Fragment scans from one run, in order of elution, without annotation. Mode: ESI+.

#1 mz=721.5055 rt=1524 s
s (> 33 %): 123.0418 / 343.0536 / 371.1615 / 397.2753 / 469.1949 / 595.3345
m (8–33 %): 93.9108 / 109.1006 / 116.8801 / 137.0578 / 193.1263 / 195.0999 / 215.0402 / 215.1059 / 222.0099 / 231.0952 / 255.1238 / 277.1924 / 311.9618 / 357.1454 / 360.7015 / 394.1890 / 529.1980 / 549.3141 / 605.3842 / 661.4346 / 668.2316 / 696.3707

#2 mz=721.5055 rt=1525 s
s (> 33 %): 595.3538 / 661.4832 / 702.6701 / 703.5530
m (8–33 %): 327.2806 / 397.2983 / 469.2744 / 594.5099 / 636.4266 / 647.2230 / 660.7535 / 663.4354 / 675.5287 / 685.5379 / 704.4930
w (≤ 8 %): 292.3318 / 373.1172 / 454.7386 / 477.4019 / 491.3614 / 533.3999 / 548.4094 / 585.3761 / 605.3347 / 633.4708 / 665.4822 / 686.5247 / 691.4427

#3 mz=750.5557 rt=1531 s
s (> 33 %): 663.2834 / 690.5204 / 715.4660 / 732.6049 / 733.5507
m (8–33 %): 479.4175 / 493.4554 / 494.3131 / 507.3483 / 522.2143 / 586.7106 / 614.6004 / 664.6190 / 665.4124 / 669.5916 / 687.3657 / 688.2745 / 689.5181 / 692.3613 / 693.5621 / 714.2714 / 716.3847 / 719.1946 / 731.8085 / 741.4230
w (≤ 8 %): 632.4858 / 662.0815 / 722.5439

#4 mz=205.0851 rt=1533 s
s (> 33 %): 149.0555
m (8–33 %): 104.1351 / 147.0976 / 187.1507
w (≤ 8 %): 105.1070 / 109.0471 / 121.0495 / 135.0729 / 161.0616 / 163.0443 / 163.9830

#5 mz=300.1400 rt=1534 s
s (> 33 %): 282.2432 / 283.2143
m (8–33 %): 99.0291 / 114.1241 / 139.1033 / 168.0674 / 169.1465 / 212.2675 / 237.2046 / 241.2221 / 245.1216 / 255.3139 / 259.1690 / 272.1523 / 280.1104
w (≤ 8 %): 265.1657 / 280.8221 / 283.9117 / 287.9190

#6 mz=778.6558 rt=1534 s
s (> 33 %): 221.0475 / 237.0422 / 239.0580 / 253.0376
m (8–33 %): 169.1688 / 193.0143 / 209.0116 / 211.0913 / 211.1009 / 242.0098 / 247.1185 / 255.0551 / 271.0487 / 385.2298 / 568.6014

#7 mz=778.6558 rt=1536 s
s (> 33 %): 743.5635
m (8–33 %): 760.6404 / 761.5637
w (≤ 8 %): 731.6391

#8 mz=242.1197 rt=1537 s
s (> 33 %): 182.0590 / 224.1877 / 225.1942
m (8–33 %): 169.1135 / 183.0443 / 196.1062 / 200.1593 / 206.2214 / 223.1197
w (≤ 8 %): 97.1045 / 108.9474 / 121.0670 / 122.1400 / 135.1280 / 139.9989 / 141.0362 / 142.0794 / 147.1899 / 156.1490 / 164.1639 / 166.9589 / 172.2168 / 177.1231 / 181.1135 / 184.1024 / 185.0342 / 197.1216 / 208.0898

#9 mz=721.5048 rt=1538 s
s (> 33 %): 343.0535 / 469.1948 / 595.3355
m (8–33 %): 123.0411 / 181.0822 / 195.0976 / 211.0946 / 357.1443 / 371.1633 / 372.1675 / 397.2764 / 549.3075 / 605.3802
w (≤ 8 %): 94.9354 / 278.8083 / 281.1311 / 298.7755 / 385.1763 / 475.7634 / 574.9293 / 627.5965 / 658.2656 / 673.4424

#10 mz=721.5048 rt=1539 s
s (> 33 %): 595.2434 / 703.5082
m (8–33 %): 397.2846 / 469.2466 / 591.2646 / 636.2496 / 661.4750 / 663.3657 / 702.6237 / 704.5243
w (≤ 8 %): 373.1682 / 387.1400 / 443.1221 / 495.4226 / 533.3295 / 558.2836 / 575.3723 / 577.1561 / 594.3001 / 596.1362 / 605.4532 / 633.3333 / 643.6940 / 647.2838 / 660.8516 / 684.6276 / 685.5015 / 689.6601

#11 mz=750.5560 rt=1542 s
s (> 33 %): 127.9358 / 158.1050 / 248.7486 / 351.7303 / 407.9716 / 439.1776 / 464.3456 / 540.4295 / 548.3083 / 635.0811

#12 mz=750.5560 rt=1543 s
s (> 33 %): 493.4016 / 507.4680 / 715.5490 / 732.6476 / 733.5376
m (8–33 %): 451.3382 / 479.3553 / 505.5473 / 596.3893 / 636.2241 / 662.3387 / 663.4453 / 664.6391 / 665.3250 / 685.5349 / 687.3248 / 689.5508 / 690.5386 / 692.2408 / 692.9454 / 703.5879 / 705.6904 / 714.4359 / 716.8209 / 719.1665 / 723.7346 / 731.8835 / 741.0140

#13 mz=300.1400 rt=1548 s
s (> 33 %): 240.2117 / 265.1534 / 282.1739 / 283.1882
m (8–33 %): 86.9875 / 114.0847 / 123.0857 / 160.9991 / 170.1654 / 194.9633 / 226.0919 / 245.0741 / 254.2961 / 256.1736 / 258.2026
w (≤ 8 %): 84.9587 / 104.9208 / 110.1040 / 112.1160 / 128.0066 / 150.9083 / 156.9995 / 167.8219 / 188.1615 / 222.1579 / 236.9763 / 272.9883

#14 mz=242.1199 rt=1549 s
s (> 33 %): 181.9814 / 224.2274 / 225.1929
m (8–33 %): 98.1201 / 183.0287 / 184.1156 / 196.2403 / 200.1125 / 206.1960 / 210.1735
w (≤ 8 %): 81.0902 / 85.9434 / 123.1039 / 140.1871 / 142.0885 / 149.1946 / 150.1948 / 168.0556 / 171.1040 / 179.1957 / 195.2194 / 197.0952 / 198.1193 / 199.0722 / 215.7707

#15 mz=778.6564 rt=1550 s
s (> 33 %): 221.0480 / 237.0427 / 239.0587 / 253.0383
m (8–33 %): 102.0697 / 107.0440 / 118.9665 / 148.8183 / 162.1787 / 171.1196 / 173.8076 / 209.0123 / 225.0072 / 255.0535 / 271.0454 / 451.3130 / 464.9647 / 606.2562 / 658.4871

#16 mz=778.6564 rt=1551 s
s (> 33 %): 743.5224
m (8–33 %): 760.5407 / 761.5167
w (≤ 8 %): 731.5541

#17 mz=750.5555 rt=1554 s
s (> 33 %): 93.1253 / 108.0317 / 121.0666 / 132.1277 / 132.1343 / 169.8817 / 171.8179 / 183.8986 / 318.7386 / 394.4326 / 432.0971 / 454.9550 / 588.5155 / 614.3008 / 637.4669

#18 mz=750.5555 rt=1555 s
s (> 33 %): 663.4419 / 690.4649 / 715.3832 / 732.6312 / 733.6016
m (8–33 %): 327.1161 / 451.4368 / 453.4207 / 472.4488 / 479.5413 / 481.6802 / 491.3181 / 493.5784 / 507.5239 / 539.3045 / 603.4061 / 604.6864 / 634.4094 / 650.4007 / 664.9498 / 665.6618 / 676.5165 / 687.4881 / 691.9225 / 692.6163 / 704.6916 / 720.1285 / 731.5897

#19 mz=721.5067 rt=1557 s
s (> 33 %): 343.0544 / 469.1953 / 595.3359
w (≤ 8 %): 123.0419 / 137.0583 / 197.0780 / 255.1199 / 371.1655 / 375.1549 / 501.2902 / 605.3564

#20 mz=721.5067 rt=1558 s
s (> 33 %): 595.2806
m (8–33 %): 469.1586 / 661.4873 / 703.5649
w (≤ 8 %): 596.2341 / 636.4002 / 663.2247 / 702.6091 / 704.5023

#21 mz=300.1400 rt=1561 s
s (> 33 %): 282.2097 / 283.1985
m (8–33 %): 143.1291 / 155.0225 / 168.0251 / 181.2012 / 198.1544 / 200.1242 / 214.0129 / 223.2119 / 227.1384 / 240.2730 / 256.2025
w (≤ 8 %): 99.0354 / 136.1724 / 138.9537 / 156.1174 / 169.1108 / 176.9976 / 185.0819 / 193.9883 / 208.1928 / 212.0125 / 225.0963 / 242.1661 / 243.1461 / 247.0787 / 264.2263

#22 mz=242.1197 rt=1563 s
s (> 33 %): 181.9938 / 224.0605 / 225.1697
m (8–33 %): 98.1055 / 169.1227 / 183.1607 / 200.0016 / 206.1167 / 207.1765
w (≤ 8 %): 95.1121 / 123.1359 / 139.1460 / 142.0039 / 154.0291 / 157.1760 / 167.8120 / 179.0484 / 211.0407 / 212.2201 / 214.2452 / 221.1851

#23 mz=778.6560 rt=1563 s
s (> 33 %): 221.0477 / 237.0425 / 239.0580 / 253.0369
m (8–33 %): 209.0108 / 225.0083 / 255.0529 / 271.0478
w (≤ 8 %): 109.0418 / 109.0694 / 185.1060 / 235.1716 / 332.7776 / 435.9099 / 534.4043 / 535.4851 / 543.7286 / 619.7390 / 646.4360 / 751.4884

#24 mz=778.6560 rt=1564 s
s (> 33 %): 743.4932
m (8–33 %): 760.6626 / 761.5597
w (≤ 8 %): 731.5019

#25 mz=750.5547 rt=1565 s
s (> 33 %): 147.0135 / 184.2385 / 210.9807 / 232.9153 / 282.2160 / 314.1612 / 322.9068 / 381.3434 / 430.0682 / 528.2592 / 554.5101 / 557.5590 / 573.2670 / 705.9672

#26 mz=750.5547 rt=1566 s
s (> 33 %): 715.5791 / 732.5616 / 733.4915
m (8–33 %): 299.0931 / 663.4117 / 665.4246 / 687.4849 / 690.5713 / 692.4750 / 714.8566 / 731.6279
w (≤ 8 %): 223.1016 / 357.2217 / 488.2625 / 493.3633 / 535.4017 / 559.4327 / 561.4666 / 614.1851 / 630.6231 / 659.1125 / 662.3904 / 691.6130 / 700.5684 / 704.4559 / 708.8374 / 713.3039 / 716.5610

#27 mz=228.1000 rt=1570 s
s (> 33 %): 170.0912 / 182.1826 / 186.1388 / 192.2237 / 210.0302 / 211.1930
m (8–33 %): 113.1517 / 168.1550 / 169.1376 / 187.0954 / 193.1854 / 200.1495
w (≤ 8 %): 88.0955 / 108.1419 / 123.0993 / 140.0989 / 141.1044 / 151.8681 / 153.9859 / 167.1415 / 172.0796 / 182.8435 / 188.0827 / 224.1365

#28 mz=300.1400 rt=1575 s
s (> 33 %): 199.0191 / 240.0855 / 242.1610 / 265.0832 / 266.0841 / 282.2006 / 283.2175
m (8–33 %): 99.1376 / 100.0793 / 111.0475 / 114.0619 / 155.8344 / 164.0870 / 170.0199 / 186.2093 / 195.0390 / 212.0330 / 213.0367 / 223.1933 / 226.1699 / 227.2169 / 233.0956 / 239.2254 / 272.1877
w (≤ 8 %): 106.0471 / 192.1101 / 235.2273 / 255.1677

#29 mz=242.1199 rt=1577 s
s (> 33 %): 182.0587 / 224.1766 / 225.1791
m (8–33 %): 98.0474 / 121.1159 / 123.9759 / 137.1821 / 168.9494 / 183.1059 / 186.1017 / 196.1391 / 200.1935 / 206.1374 / 223.1537
w (≤ 8 %): 99.0627 / 128.0343 / 130.1747 / 139.0407 / 142.0993 / 144.1815 / 155.0179 / 168.1195 / 169.9424 / 171.0321 / 181.0897 / 200.8303 / 205.1187 / 214.0573

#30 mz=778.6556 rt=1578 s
s (> 33 %): 743.5091
m (8–33 %): 760.5425 / 761.5746
w (≤ 8 %): 507.3856 / 731.4940

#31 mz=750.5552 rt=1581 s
s (> 33 %): 155.8647 / 206.1032 / 334.3170 / 609.7866 / 651.3763

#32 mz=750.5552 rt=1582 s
s (> 33 %): 663.3376 / 690.4250 / 692.5835 / 715.6519 / 731.6423 / 732.6124 / 733.5206
m (8–33 %): 321.1724 / 356.0594 / 371.1901 / 463.3023 / 465.5616 / 507.4875 / 529.5514 / 548.4489 / 560.4670 / 587.3192 / 617.6567 / 665.3434 / 679.5168 / 687.5977 / 689.4020 / 691.3411 / 694.6373 / 714.8729 / 716.6269 / 719.4094 / 727.7591

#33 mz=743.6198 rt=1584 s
s (> 33 %): 209.0116 / 221.0479 / 237.0427 / 239.0585 / 253.0377
m (8–33 %): 193.0166 / 211.0273 / 225.0063 / 227.0220 / 243.0174 / 255.0533 / 271.0482
w (≤ 8 %): 180.9809 / 196.9753 / 235.0287

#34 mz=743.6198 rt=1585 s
s (> 33 %): 461.1855 / 473.1962 / 491.2407 / 725.4574
m (8–33 %): 236.9255 / 477.2982 / 479.1466 / 489.1887 / 507.2515 / 683.4988 / 701.4092 / 713.4089 / 731.5145
w (≤ 8 %): 208.8887 / 220.8716 / 234.9828 / 253.0018 / 490.5961 / 685.5740 / 708.4627 / 724.1965 / 726.4171

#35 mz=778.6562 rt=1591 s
s (> 33 %): 743.4551
m (8–33 %): 760.7560 / 761.5333
w (≤ 8 %): 507.3351 / 731.4670

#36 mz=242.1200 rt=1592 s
s (> 33 %): 182.0595 / 224.1285
m (8–33 %): 98.1177 / 168.8964 / 181.2217 / 183.0693 / 200.0771 / 206.1141 / 225.1035
w (≤ 8 %): 128.0971 / 142.0519 / 146.0506 / 154.0813 / 163.1472 / 165.0707 / 165.8841 / 171.1092 / 178.0992 / 179.1322 / 184.1389 / 196.1281 / 210.2003

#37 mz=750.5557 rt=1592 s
s (> 33 %): 95.0841 / 102.1274 / 116.9473 / 200.8488 / 275.9964 / 296.0964 / 299.6752 / 312.9807 / 320.3280 / 338.3423 / 357.1496 / 448.6924 / 586.9623 / 634.7939 / 637.3120 / 662.7998 / 732.7048

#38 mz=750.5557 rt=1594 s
s (> 33 %): 732.6596 / 750.5596
m (8–33 %): 663.4285 / 665.2604 / 690.5735 / 692.4202 / 715.5483 / 731.9743 / 733.7007
w (≤ 8 %): 338.3161 / 380.6894 / 411.4423 / 486.5233 / 506.4042 / 573.5487 / 574.3696 / 580.8635 / 620.2645 / 638.6146 / 651.4189 / 662.3980 / 691.7494 / 704.4473 / 705.5446 / 706.4453 / 714.5911 / 720.5663 / 741.6737

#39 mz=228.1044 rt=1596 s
s (> 33 %): 169.9873 / 186.0826 / 192.1732 / 210.1848 / 211.1467
m (8–33 %): 109.9764 / 111.0145 / 168.2001 / 169.1327 / 182.1278 / 184.1415 / 186.9561 / 193.1021
w (≤ 8 %): 85.0121 / 94.0094 / 98.0115 / 101.0246 / 108.0533 / 112.0924 / 113.0755 / 123.0793 / 152.0791 / 157.0000 / 166.2015 / 175.1964 / 184.9358 / 209.0943 / 211.8697

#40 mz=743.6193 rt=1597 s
s (> 33 %): 209.0115 / 221.0479 / 237.0426 / 239.0582 / 253.0376
m (8–33 %): 193.0166 / 211.0271 / 225.0060 / 227.0220 / 243.0164 / 255.0535 / 271.0481
w (≤ 8 %): 109.1010 / 164.9849 / 180.9803 / 196.9750 / 235.0261 / 743.6156

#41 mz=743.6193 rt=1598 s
s (> 33 %): 473.2936 / 725.4739
m (8–33 %): 237.0022 / 253.0593 / 461.2935 / 479.2590 / 489.3248 / 491.3330 / 507.2669 / 683.6094 / 701.5901 / 713.4865 / 731.5645
w (≤ 8 %): 221.0273 / 235.1069 / 477.2874 / 490.6863 / 655.4705 / 685.7620 / 723.5845 / 726.5627

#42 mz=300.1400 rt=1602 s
s (> 33 %): 282.1938 / 283.0561
m (8–33 %): 93.0233 / 126.0399 / 143.1084 / 146.0153 / 152.0890 / 153.9902 / 164.0034 / 168.0812 / 169.0282 / 180.0897 / 195.0833 / 199.1798 / 204.1080 / 210.0627 / 218.9937 / 225.1403 / 240.0382 / 241.0296 / 242.2895 / 244.1281 / 245.0572 / 258.1043 / 283.9573
w (≤ 8 %): 95.0739 / 156.0479 / 222.1898

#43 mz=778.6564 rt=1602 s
s (> 33 %): 221.0477 / 237.0425 / 239.0580 / 253.0371
m (8–33 %): 209.0112 / 225.0087 / 255.0517 / 271.0467 / 507.4449
w (≤ 8 %): 96.9107 / 109.1056 / 115.9216 / 128.8831 / 169.9850 / 171.1199 / 186.9864 / 204.8019 / 208.1198 / 218.0139 / 760.7609

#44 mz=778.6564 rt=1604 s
s (> 33 %): 743.5295
m (8–33 %): 760.5831 / 761.5626
w (≤ 8 %): 731.5702

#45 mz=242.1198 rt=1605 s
s (> 33 %): 169.1645 / 182.1162 / 224.1724
m (8–33 %): 98.1108 / 165.1622 / 183.1453 / 184.1965 / 200.1657 / 206.1168 / 223.1384 / 225.2626
w (≤ 8 %): 101.1273 / 110.0555 / 113.1386 / 126.0277 / 128.1192 / 142.1076 / 146.0827 / 171.1972 / 185.1743 / 197.0502 / 197.9972 / 199.0099

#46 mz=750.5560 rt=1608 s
s (> 33 %): 97.9335 / 255.1070 / 284.1757 / 333.9438 / 466.7075 / 559.3298 / 692.6665

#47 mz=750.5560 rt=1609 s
s (> 33 %): 663.4120 / 714.6976 / 732.6710 / 733.6934
m (8–33 %): 171.0583 / 530.5047 / 590.3681 / 602.6940 / 618.6337 / 664.4536 / 665.1157 / 669.5078 / 676.5461 / 687.3876 / 690.6022 / 692.5055 / 715.6524 / 722.8320 / 731.6853 / 741.7437 / 742.4799
w (≤ 8 %): 476.3862 / 494.1847 / 521.2307 / 576.5674 / 619.5014 / 620.4306 / 689.6547

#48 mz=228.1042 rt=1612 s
s (> 33 %): 170.1379 / 193.1328 / 210.0842 / 211.1747
m (8–33 %): 152.0621 / 155.0561 / 167.1391 / 168.0075 / 186.1400 / 187.0227 / 192.1819 / 200.0809
w (≤ 8 %): 106.0061 / 107.0009 / 110.0253 / 135.0859 / 139.0806 / 140.1566 / 140.9301 / 142.1880 / 144.1348 / 146.1760 / 150.1713 / 154.0909 / 166.0391 / 172.0401 / 175.1537 / 188.0706

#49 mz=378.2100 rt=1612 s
s (> 33 %): 262.0464 / 280.0575
m (8–33 %): 91.0694 / 97.0648 / 99.0439 / 99.0922 / 123.0809 / 123.1185 / 138.0935 / 141.0914 / 175.9359 / 245.0630 / 245.0708 / 261.0412 / 279.0536 / 279.3481 / 360.1051 / 360.2837

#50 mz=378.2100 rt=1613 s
s (> 33 %): 360.2603 / 361.1593
m (8–33 %): 97.0726 / 99.0301 / 101.1250 / 111.1098 / 112.9916 / 115.1065 / 123.0863 / 124.0302 / 125.0046 / 141.0547 / 248.0276 / 290.2878 / 306.1541 / 318.1565 / 319.2349 / 336.2626 / 342.1701 / 343.2879
w (≤ 8 %): 84.9574 / 109.0455 / 121.1454 / 159.0881 / 179.1630 / 195.1665 / 304.2024 / 332.2234

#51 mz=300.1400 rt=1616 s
s (> 33 %): 111.1239 / 257.7552 / 283.3211
m (8–33 %): 84.1009 / 95.1070 / 112.9192 / 123.1095 / 153.1864 / 171.1476 / 180.9729 / 237.2076 / 240.1049 / 240.7303 / 259.1864 / 264.1183 / 270.1252
w (≤ 8 %): 81.0792 / 97.8921 / 110.0847 / 143.1089 / 200.1057 / 205.2567 / 212.2563 / 223.1605 / 242.2194 / 244.2664 / 245.0889 / 271.7007

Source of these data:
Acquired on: LTQ Velos ETD
This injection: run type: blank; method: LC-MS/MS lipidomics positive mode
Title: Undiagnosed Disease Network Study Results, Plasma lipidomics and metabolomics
